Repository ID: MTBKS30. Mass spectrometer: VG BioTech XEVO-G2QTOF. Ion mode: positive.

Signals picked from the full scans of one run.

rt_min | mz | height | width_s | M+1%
8.40 | 335.254 | 4.0e2 | 2 | -
8.40 | 243.211 | 1.5e2 | 3 | -
8.40 | 453.264 | 3.2e2 | 2 | -
8.40 | 188.956 | 2.9e2 | 2 | -
8.40 | 659.363 | 2.5e2 | 2 | -
8.41 | 261.220 | 5.9e2 | 5 | -
8.41 | 354.270 | 4.8e2 | 3 | -
8.41 | 350.178 | 3.0e2 | 5 | -
8.41 | 279.238 | 1.9e2 | 2 | -
8.41 | 151.031 | 1.5e2 | 2 | -
8.41 | 350.166 | 1.6e2 | 3 | -
8.41 | 336.258 | 1.5e2 | 5 | -
8.41 | 297.244 | 1.4e2 | 5 | -
8.41 | 515.314 | 1.2e2 | 3 | -
8.42 | 516.331 | 2.7e2 | 3 | -
8.44 | 130.050 | 1.4e2 | 3 | -
8.44 | 156.990 | 1.2e2 | 6 | -
8.45 | 211.168 | 1.5e2 | 4 | -
8.45 | 147.932 | 2.0e2 | 4 | -
8.45 | 190.954 | 1.3e2 | 6 | -
8.46 | 224.162 | 2.4e2 | 4 | -
8.46 | 158.963 | 2.2e2 | 4 | -
8.46 | 199.173 | 1.3e2 | 2 | -
8.46 | 195.992 | 1.3e2 | 4 | -
8.47 | 153.126 | 1.8e2 | 3 | -
8.47 | 158.003 | 4.0e2 | 3 | -
8.47 | 163.039 | 2.4e2 | 7 | -
8.47 | 223.986 | 1.5e2 | 1 | -
8.48 | 130.007 | 2.8e2 | 2 | -
8.48 | 91.500 | 1.7e2 | 2 | -
8.48 | 417.242 | 3.3e2 | 4 | -
8.48 | 110.019 | 2.1e2 | 3 | -
8.48 | 227.200 | 1.5e2 | 3 | -
8.49 | 476.277 | 6.3e2 | 4 | 26
8.49 | 169.081 | 2.4e2 | 3 | -
8.49 | 147.928 | 1.9e2 | 1 | -
8.49 | 186.978 | 1.6e2 | 3 | -
8.49 | 335.259 | 1.4e2 | 2 | -
8.49 | 281.253 | 1.4e2 | 2 | -
8.49 | 281.243 | 1.8e2 | 1 | -
8.49 | 499.328 | 1.7e2 | 2 | -
8.49 | 181.123 | 1.6e2 | 2 | -
8.50 | 453.262 | 2.6e2 | 1 | -
8.50 | 163.035 | 1.5e2 | 3 | -
8.50 | 498.310 | 3.0e2 | 1 | -
8.50 | 90.508 | 2.8e2 | 7 | -
8.50 | 158.961 | 2.8e2 | 2 | -
8.51 | 520.330 | 1.4e2 | 3 | -
8.51 | 498.322 | 2.9e2 | 6 | -
8.51 | 451.240 | 2.5e2 | 3 | -
8.51 | 498.332 | 2.1e2 | 2 | -
8.51 | 476.273 | 2.0e2 | 2 | -
8.51 | 158.006 | 1.3e2 | 3 | -
8.52 | 491.216 | 2.1e2 | 5 | -
8.52 | 453.267 | 1.9e2 | 3 | -
8.52 | 297.244 | 1.8e2 | 2 | -
8.52 | 171.148 | 2.8e2 | 2 | -
8.52 | 91.504 | 1.4e2 | 3 | -
8.52 | 492.269 | 1.3e2 | 3 | -
8.52 | 113.022 | 1.3e2 | 1 | -
8.53 | 163.040 | 2.1e2 | 6 | -
8.53 | 224.163 | 2.8e2 | 2 | -
8.53 | 295.228 | 1.7e2 | 3 | -
8.53 | 188.960 | 1.4e2 | 4 | -
8.54 | 455.283 | 2.9e2 | 5 | -
8.54 | 437.274 | 1.2e2 | 3 | -
8.54 | 498.340 | 1.3e2 | 2 | -
8.54 | 583.227 | 1.3e2 | 3 | -
8.56 | 267.173 | 4.2e2 | 2 | -
8.56 | 158.003 | 3.1e2 | 2 | -
8.56 | 169.085 | 2.9e2 | 9 | -
8.56 | 149.931 | 1.6e2 | 5 | -
8.56 | 112.519 | 2.6e2 | 3 | -
8.57 | 437.260 | 1.3e2 | 3 | -
8.57 | 171.146 | 1.3e2 | 4 | -
8.57 | 110.021 | 1.9e2 | 5 | -
8.57 | 156.992 | 1.6e2 | 3 | -
8.58 | 227.203 | 2.0e2 | 3 | -
8.58 | 453.252 | 1.3e2 | 4 | -
8.58 | 130.051 | 1.2e2 | 3 | -
8.61 | 279.231 | 2.9e2 | 4 | -
8.61 | 224.161 | 2.7e2 | 3 | -
8.62 | 293.211 | 3.3e2 | 1 | -
8.62 | 139.991 | 1.6e2 | 2 | -
8.62 | 140.994 | 1.5e2 | 4 | -
8.63 | 281.245 | 2.0e2 | 4 | -
8.63 | 224.166 | 3.4e2 | 3 | -
8.63 | 121.065 | 1.7e2 | 1 | -
8.63 | 223.983 | 1.6e2 | 3 | -
8.63 | 142.123 | 2.9e2 | 3 | -
8.63 | 91.505 | 1.7e2 | 2 | -
8.64 | 223.990 | 1.9e2 | 5 | -
8.64 | 158.962 | 1.7e2 | 4 | -
8.64 | 149.931 | 1.5e2 | 2 | -
8.64 | 608.287 | 1.5e2 | 1 | -
8.64 | 295.231 | 1.5e2 | 2 | -
8.64 | 147.932 | 1.8e2 | 6 | -
8.65 | 158.002 | 3.5e2 | 4 | -
8.65 | 131.532 | 1.4e2 | 3 | -
8.65 | 141.985 | 1.4e2 | 7 | -
